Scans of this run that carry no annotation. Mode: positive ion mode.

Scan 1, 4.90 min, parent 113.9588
90.948 ... 100 | 100.943 ... 46 | 91.949 ... 7 | 108.957 ... 6 | 88.952 ... 2
92.949 ... 2

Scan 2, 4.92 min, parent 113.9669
113.963 ... 100 | 90.947 ... 46 | 100.943 ... 24 | 108.958 ... 6 | 90.997 ... 2
91.998 ... 1 | 110.983 ... 1

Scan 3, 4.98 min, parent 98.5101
87.004 ... 100 | 96.009 ... 58 | 97.008 ... 18 | 77.997 ... 8 | 82.999 ... 8
90.945 ... 7 | 95.973 ... 4

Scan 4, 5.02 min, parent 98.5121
87.004 ... 100 | 96.009 ... 35 | 77.999 ... 34 | 82.994 ... 21 | 90.011 ... 12

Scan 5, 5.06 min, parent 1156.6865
1156.677 ... 100 | 945.531 ... 20 | 338.207 ... 16 | 443.253 ... 16 | 538.330 ... 15
858.492 ... 15 | 256.127 ... 12 | 859.499 ... 12 | 212.163 ... 12 | 488.170 ... 12
1139.691 ... 12 | 425.246 ... 11 | 214.083 ... 11 | 488.276 ... 11 | 456.274 ... 10
483.843 ... 10 | 545.134 ... 10 | 669.417 ... 10 | 783.027 ... 10 | 1121.557 ... 10
470.257 ... 9 | 240.111 ... 9 | 595.245 ... 9 | 195.006 ... 9 | 447.257 ... 8
281.158 ... 8 | 640.030 ... 8 | 184.168 ... 8 | 200.994 ... 8 | 426.241 ... 8
327.162 ... 7 | 431.271 ... 7 | 557.341 ... 7 | 607.246 ... 7 | 621.993 ... 7
753.450 ... 7

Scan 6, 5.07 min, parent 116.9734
74.939 ... 100 | 92.950 ... 98 | 83.995 ... 62 | 101.062 ... 50 | 103.952 ... 45
79.018 ... 43 | 90.945 ... 43

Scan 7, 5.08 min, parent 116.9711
85.944 ... 100 | 92.945 ... 83 | 113.964 ... 62 | 116.974 ... 54 | 74.934 ... 46
75.026 ... 46 | 76.933 ... 44 | 100.946 ... 31

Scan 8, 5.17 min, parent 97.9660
87.004 ... 100 | 77.999 ... 26 | 97.964 ... 21 | 96.011 ... 17 | 74.951 ... 11
82.993 ... 9

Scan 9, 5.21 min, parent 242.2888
85.098 ... 100 | 169.973 ... 60 | 176.956 ... 58 | 202.901 ... 58 | 147.987 ... 50
180.988 ... 44 | 217.869 ... 44 | 115.963 ... 42 | 205.020 ... 42 | 217.953 ... 36
220.750 ... 32

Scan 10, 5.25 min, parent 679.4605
679.467 ... 100 | 588.034 ... 15 | 599.569 ... 12 | 631.493 ... 11 | 147.080 ... 10
636.015 ... 10 | 329.057 ... 10 | 464.036 ... 10 | 294.110 ... 10 | 219.018 ... 9
449.888 ... 9 | 554.976 ... 9 | 331.770 ... 9 | 632.001 ... 9 | 650.872 ... 8
314.077 ... 8 | 313.129 ... 8 | 556.958 ... 8 | 595.526 ... 8 | 616.781 ... 8
641.985 ... 8 | 163.013 ... 7 | 226.052 ... 7 | 333.206 ... 7 | 620.062 ... 7
646.014 ... 7 | 264.880 ... 7 | 484.832 ... 7 | 311.009 ... 7 | 524.773 ... 7
558.669 ... 6 | 597.992 ... 6 | 659.986 ... 6 | 664.991 ... 6 | 201.012 ... 6
349.254 ... 6

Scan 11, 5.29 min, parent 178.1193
178.123 ... 100 | 119.048 ... 16 | 80.912 ... 13 | 91.053 ... 11 | 135.927 ... 9
99.040 ... 8 | 166.953 ... 8 | 167.988 ... 7 | 135.117 ... 6 | 124.955 ... 5
116.976 ... 5 | 137.967 ... 5 | 131.003 ... 4 | 135.956 ... 4 | 101.950 ... 4

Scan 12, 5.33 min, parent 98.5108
87.003 ... 100 | 77.999 ... 18 | 90.948 ... 10 | 95.016 ... 9 | 88.005 ... 7
88.023 ... 7 | 96.009 ... 7

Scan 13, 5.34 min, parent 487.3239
487.325 ... 100 | 419.176 ... 13 | 300.821 ... 12 | 456.080 ... 11 | 369.321 ... 10
125.023 ... 10 | 167.034 ... 10 | 438.762 ... 9 | 392.883 ... 9 | 349.953 ... 9
423.857 ... 9 | 260.005 ... 8 | 381.081 ... 8 | 420.195 ... 8 | 250.842 ... 8
351.360 ... 8 | 365.799 ... 7 | 444.118 ... 7 | 221.866 ... 7 | 401.454 ... 7
390.002 ... 7 | 442.209 ... 7 | 228.874 ... 6 | 383.155 ... 6 | 421.420 ... 6
277.997 ... 6 | 443.197 ... 6 | 115.960 ... 6 | 123.113 ... 6 | 291.974 ... 5
401.192 ... 5 | 403.825 ... 5 | 421.122 ... 5 | 453.988 ... 5 | 457.045 ... 5
332.301 ... 5

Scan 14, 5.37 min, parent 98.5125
87.003 ... 100 | 96.010 ... 47 | 77.998 ... 38 | 88.005 ... 5 | 90.944 ... 4
97.011 ... 4 | 87.044 ... 3 | 88.993 ... 3

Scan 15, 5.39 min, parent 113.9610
113.963 ... 100 | 90.948 ... 49 | 100.943 ... 30 | 108.955 ... 3 | 83.978 ... 2
103.014 ... 2 | 91.997 ... 1 | 102.955 ... 1 | 74.936 ... 1 | 105.935 ... 1
104.949 ... 1

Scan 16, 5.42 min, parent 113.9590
90.948 ... 100 | 100.942 ... 31 | 108.957 ... 11 | 99.005 ... 3

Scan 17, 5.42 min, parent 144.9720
121.965 ... 100 | 131.961 ... 35

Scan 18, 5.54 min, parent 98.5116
87.004 ... 100 | 77.999 ... 18 | 96.011 ... 17 | 82.997 ... 14 | 95.015 ... 13
90.947 ... 11 | 88.005 ... 8

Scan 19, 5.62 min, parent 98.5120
87.005 ... 100 | 96.009 ... 44 | 78.000 ... 18 | 86.012 ... 6 | 83.998 ... 6
90.946 ... 5 | 82.996 ... 4

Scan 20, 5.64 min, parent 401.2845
115.959 ... 100 | 366.997 ... 63 | 377.008 ... 51 | 356.998 ... 47 | 401.288 ... 45
133.968 ... 20 | 378.006 ... 17 | 346.992 ... 14 | 113.966 ... 13 | 252.925 ... 11
116.956 ... 11 | 226.921 ... 11 | 267.936 ... 11 | 379.002 ... 11 | 345.992 ... 11
331.949 ... 10 | 371.034 ... 10 | 229.924 ... 9 | 271.932 ... 8 | 290.925 ... 8
324.999 ... 8 | 228.915 ... 8 | 177.976 ... 8 | 254.927 ... 7 | 316.854 ... 7
367.988 ... 7 | 268.929 ... 7 | 177.048 ... 7 | 186.963 ... 7 | 243.939 ... 7
251.947 ... 7 | 296.976 ... 7 | 354.868 ... 7 | 160.925 ... 7 | 248.913 ... 7
354.942 ... 7

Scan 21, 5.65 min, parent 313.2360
313.234 ... 100 | 141.960 ... 11 | 159.111 ... 9 | 250.212 ... 8 | 267.232 ... 7
155.053 ... 7 | 151.935 ... 7 | 268.217 ... 7 | 172.956 ... 6 | 185.051 ... 6
194.095 ... 6 | 231.010 ... 6 | 266.914 ... 6 | 187.112 ... 6 | 124.088 ... 6
131.103 ... 6 | 220.852 ... 6 | 227.915 ... 6 | 288.976 ... 5 | 293.890 ... 5
295.831 ... 5 | 175.147 ... 5 | 225.042 ... 5 | 279.233 ... 5 | 266.872 ... 5
288.846 ... 5 | 244.813 ... 4 | 289.904 ... 4 | 271.924 ... 4

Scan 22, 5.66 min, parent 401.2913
366.999 ... 100 | 356.994 ... 95 | 377.005 ... 91 | 115.958 ... 86 | 133.971 ... 63
377.998 ... 51 | 247.931 ... 20 | 246.922 ... 18 | 368.003 ... 17 | 347.997 ... 16
346.997 ... 15 | 393.969 ... 15 | 357.996 ... 14 | 387.027 ... 14 | 177.979 ... 14
229.921 ... 14 | 336.995 ... 13 | 309.951 ... 13 | 192.915 ... 12 | 390.065 ... 11
183.961 ... 11 | 325.984 ... 11 | 262.006 ... 11 | 113.962 ... 10 | 366.805 ... 10
166.951 ... 10 | 380.969 ... 10 | 385.159 ... 10 | 90.952 ... 10 | 270.096 ... 10
319.053 ... 10 | 331.955 ... 10 | 348.995 ... 10 | 378.960 ... 10 | 379.264 ... 10
351.950 ... 9

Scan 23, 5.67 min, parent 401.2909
115.959 ... 100 | 367.000 ... 97 | 401.286 ... 95 | 133.970 ... 42 | 377.004 ... 42
356.991 ... 31 | 393.977 ... 25 | 358.994 ... 22 | 373.970 ... 21 | 368.004 ... 19
295.977 ... 19 | 247.934 ... 18 | 378.014 ... 18 | 346.997 ... 14 | 117.959 ... 13
341.222 ... 12 | 308.002 ... 12 | 210.920 ... 12 | 349.963 ... 12 | 246.991 ... 11
214.880 ... 10 | 229.924 ... 10 | 113.962 ... 9 | 116.970 ... 9 | 149.059 ... 9
118.958 ... 9 | 133.947 ... 9 | 292.896 ... 9 | 366.721 ... 9 | 269.866 ... 8
336.993 ... 8 | 357.990 ... 8

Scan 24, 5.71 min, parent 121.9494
113.964 ... 100 | 90.949 ... 26 | 99.948 ... 17 | 97.951 ... 13 | 98.942 ... 11
115.942 ... 11 | 111.972 ... 6 | 109.944 ... 6 | 100.943 ... 6 | 102.947 ... 5
108.934 ... 5 | 92.899 ... 4 | 112.956 ... 4 | 117.960 ... 3

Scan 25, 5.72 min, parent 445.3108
445.312 ... 100 | 295.215 ... 10 | 358.790 ... 9 | 265.100 ... 9 | 135.082 ... 9
200.938 ... 9 | 167.141 ... 8 | 229.033 ... 8 | 428.147 ... 8 | 193.937 ... 8
299.917 ... 8 | 426.504 ... 8 | 356.821 ... 7 | 361.812 ... 7 | 442.362 ... 7
250.853 ... 7 | 341.003 ... 7 | 362.018 ... 7 | 134.948 ... 7 | 346.796 ... 7
268.911 ... 6 | 254.901 ... 6 | 316.147 ... 6 | 334.961 ... 6 | 280.974 ... 6
307.112 ... 6 | 431.059 ... 6 | 411.129 ... 5 | 429.315 ... 5

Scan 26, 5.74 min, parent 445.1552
383.211 ... 100 | 242.926 ... 94 | 336.863 ... 73 | 235.989 ... 71 | 423.182 ... 69
419.165 ... 67 | 399.839 ... 61 | 343.053 ... 59 | 409.145 ... 57 | 367.055 ... 53
148.016 ... 51 | 345.966 ... 51 | 360.178 ... 51 | 396.959 ... 51 | 294.044 ... 49
320.072 ... 49 | 218.857 ... 47 | 255.979 ... 47 | 300.800 ... 47 | 412.114 ... 45
177.095 ... 43 | 226.038 ... 43 | 182.955 ... 41 | 292.932 ... 41 | 335.121 ... 41
282.981 ... 39 | 375.743 ... 39 | 140.995 ... 37 | 443.175 ... 37 | 387.121 ... 35
427.142 ... 33 | 443.237 ... 33 | 259.959 ... 31 | 345.034 ... 31 | 399.235 ... 31
401.919 ... 31

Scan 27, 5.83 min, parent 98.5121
87.003 ... 100 | 77.999 ... 20 | 96.010 ... 15 | 78.999 ... 8 | 82.996 ... 5
89.938 ... 4

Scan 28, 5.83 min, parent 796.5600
796.550 ... 100 | 729.942 ... 16 | 602.040 ... 7 | 731.947 ... 5 | 711.903 ... 5
792.600 ... 5 | 540.010 ... 4 | 641.426 ... 4 | 534.994 ... 4 | 611.321 ... 4
676.054 ... 4 | 178.992 ... 4 | 159.082 ... 3 | 420.115 ... 3 | 736.297 ... 3
101.004 ... 3 | 422.995 ... 3 | 665.919 ... 3 | 768.174 ... 3 | 373.966 ... 3
703.388 ... 3 | 170.954 ... 3 | 228.968 ... 3 | 756.026 ... 3 | 794.798 ... 3
140.070 ... 3 | 329.964 ... 3 | 536.164 ... 3 | 748.154 ... 3 | 455.985 ... 3
239.127 ... 3 | 333.875 ... 3 | 537.044 ... 3 | 671.953 ... 3 | 682.734 ... 3
727.413 ... 3

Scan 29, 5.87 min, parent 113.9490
90.947 ... 100 | 100.943 ... 48 | 108.957 ... 9 | 91.002 ... 4 | 85.063 ... 4
102.861 ... 4 | 88.952 ... 3 | 92.899 ... 3

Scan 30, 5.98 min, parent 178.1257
178.122 ... 100 | 119.048 ... 29 | 114.970 ... 6 | 148.093 ... 5 | 146.946 ... 5
89.058 ... 4 | 149.009 ... 4 | 132.961 ... 4 | 136.932 ... 4 | 91.054 ... 4
161.108 ... 4 | 144.980 ... 3 | 159.079 ... 3 | 134.965 ... 3

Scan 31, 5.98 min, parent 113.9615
113.963 ... 100 | 90.948 ... 74 | 100.944 ... 36 | 108.957 ... 5 | 78.988 ... 2
91.945 ... 2 | 103.017 ... 2

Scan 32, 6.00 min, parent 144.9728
121.966 ... 100 | 131.962 ... 37 | 123.964 ... 5 | 122.968 ... 2

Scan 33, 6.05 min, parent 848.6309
848.636 ... 100 | 623.980 ... 34 | 743.066 ... 33 | 791.841 ... 31 | 117.095 ... 30
400.377 ... 30 | 238.977 ... 29 | 664.986 ... 29 | 328.931 ... 28 | 438.814 ... 28
201.026 ... 27 | 233.178 ... 26 | 697.002 ... 26 | 496.724 ... 25 | 767.830 ... 25
801.995 ... 25 | 428.957 ... 23 | 659.101 ... 23 | 664.613 ... 23 | 806.117 ... 23
531.885 ... 21 | 607.630 ... 21 | 821.981 ... 21 | 454.764 ... 19 | 602.022 ... 19
643.802 ... 19 | 694.001 ... 19 | 749.270 ... 19 | 777.764 ... 19 | 201.168 ... 18
466.154 ... 18 | 540.815 ... 18 | 612.640 ... 18 | 161.966 ... 17 | 443.790 ... 17
754.610 ... 17

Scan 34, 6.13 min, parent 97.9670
87.004 ... 100 | 96.011 ... 14 | 82.996 ... 10 | 77.998 ... 9 | 86.964 ... 5

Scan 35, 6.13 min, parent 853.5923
853.584 ... 100 | 255.022 ... 6 | 790.000 ... 6 | 470.786 ... 5 | 767.094 ... 5
172.997 ... 5 | 826.823 ... 5 | 849.621 ... 5 | 156.992 ... 4 | 245.930 ... 4
639.120 ... 4 | 468.734 ... 4 | 554.053 ... 4 | 560.195 ... 4 | 608.890 ... 4
850.650 ... 4 | 362.154 ... 4 | 133.970 ... 3 | 228.973 ... 3 | 584.147 ... 3
625.032 ... 3 | 641.049 ... 3 | 199.950 ... 3 | 327.125 ... 3 | 355.144 ... 3
534.616 ... 3 | 144.980 ... 3 | 319.026 ... 3 | 355.171 ... 3 | 791.992 ... 3
817.896 ... 3 | 714.610 ... 3 | 814.961 ... 3 | 234.903 ... 3 | 788.760 ... 3
851.649 ... 3

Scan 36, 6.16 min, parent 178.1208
178.122 ... 100 | 119.048 ... 35 | 128.955 ... 6 | 147.972 ... 6 | 146.964 ... 5
152.965 ... 5 | 159.963 ... 5

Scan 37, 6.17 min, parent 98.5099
87.003 ... 100 | 96.008 ... 63 | 77.998 ... 18 | 80.942 ... 12 | 86.006 ... 10
90.010 ... 10 | 88.948 ... 8 | 90.949 ... 7

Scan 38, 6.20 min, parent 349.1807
349.181 ... 100 | 310.162 ... 13 | 255.887 ... 10 | 275.062 ... 10 | 309.264 ... 8
224.969 ... 7 | 245.088 ... 7 | 322.303 ... 7 | 327.013 ... 7 | 115.945 ... 7
195.124 ... 7 | 311.853 ... 6 | 346.952 ... 6 | 180.957 ... 6 | 248.828 ... 6
331.290 ... 6 | 181.943 ... 6 | 223.945 ... 6 | 282.888 ... 6 | 304.864 ... 6
196.959 ... 5 | 221.116 ... 5 | 317.201 ... 5 | 89.059 ... 5 | 315.824 ... 5
286.888 ... 5

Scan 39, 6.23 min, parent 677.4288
631.396 ... 100 | 109.858 ... 64 | 223.128 ... 61 | 391.890 ... 59 | 346.893 ... 52
99.989 ... 48 | 370.257 ... 46 | 407.125 ... 46 | 585.099 ... 46 | 248.995 ... 45
368.899 ... 43 | 385.849 ... 43 | 531.280 ... 43 | 591.531 ... 43 | 645.050 ... 41
199.923 ... 39 | 304.893 ... 39 | 348.264 ... 39 | 357.147 ... 39 | 401.263 ... 39
461.743 ... 39 | 644.967 ... 39 | 457.979 ... 38 | 487.236 ... 38 | 612.347 ... 38
615.981 ... 38 | 674.367 ... 38 | 221.862 ... 36 | 497.088 ... 36 | 630.914 ... 36
647.152 ... 36 | 613.938 ... 34 | 637.959 ... 34 | 133.966 ... 32 | 320.745 ... 32
540.824 ... 30

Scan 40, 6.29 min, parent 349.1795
349.182 ... 100 | 285.958 ... 12 | 209.225 ... 11 | 231.831 ... 10 | 153.985 ... 9
195.120 ... 8 | 268.054 ... 8 | 271.112 ... 7 | 155.153 ... 6 | 178.945 ... 6
167.034 ... 5

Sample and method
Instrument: maXis
Study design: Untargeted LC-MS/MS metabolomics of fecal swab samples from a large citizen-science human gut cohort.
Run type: blank
Dataset: AmericanGut3K dataset
